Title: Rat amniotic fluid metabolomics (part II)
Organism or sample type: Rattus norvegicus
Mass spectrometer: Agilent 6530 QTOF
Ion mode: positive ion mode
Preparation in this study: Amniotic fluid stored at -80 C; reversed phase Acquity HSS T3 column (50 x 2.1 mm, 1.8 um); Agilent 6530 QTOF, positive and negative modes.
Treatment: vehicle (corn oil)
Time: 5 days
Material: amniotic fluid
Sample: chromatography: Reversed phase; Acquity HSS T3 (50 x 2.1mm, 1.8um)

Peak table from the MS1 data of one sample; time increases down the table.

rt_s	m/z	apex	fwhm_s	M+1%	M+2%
35	510.709	2.5e3	2	-	-
35	266.849	7.1e3	3	-	-
37	384.101	6.4e3	2	-	-
37	84.026	4.1e3	3	-	-
38	279.170	1.3e4	2	-	-
38	96.903	4.5e3	2	-	-
38	56.034	3.4e3	3	-	-
38	374.716	3.1e3	2	-	-
38	241.007	2.7e3	3	-	-
38	322.937	2.1e3	3	-	-
38	180.991	1.1e4	3	-	-
38	258.122	6.7e3	3	-	-
38	122.050	2.7e3	4	-	-
38	145.027	2.3e3	3	-	-
39	176.019	1.2e4	2	-	-
39	146.094	3.8e3	3	-	-
39	225.108	3.0e3	3	-	-
39	139.035	1.2e4	2	-	-
39	303.110	2.6e3	3	-	-
40	360.241	7.0e3	3	-	-
40	449.059	5.2e3	2	-	-
40	303.201	4.4e3	3	-	-
40	131.095	4.4e3	3	-	-
40	471.039	3.4e3	3	-	-
40	493.026	2.9e3	3	-	-
40	656.189	2.5e3	3	-	-
40	568.169	2.4e3	2	-	-
40	329.043	2.2e3	4	-	-
40	305.191	2.9e3	4	-	-
40	221.008	2.8e3	5	-	-
40	282.035	2.7e3	3	-	-
40	487.152	2.5e3	2	-	-
40	288.028	2.3e3	3	-	-
40	697.217	2.3e3	3	-	-
40	113.039	2.1e3	4	-	-
41	299.089	4.7e3	3	-	-
41	115.041	2.9e3	5	-	-
41	400.056	2.8e3	3	-	-
41	149.086	2.1e3	2	-	-
41	194.024	6.1e3	4	-	-
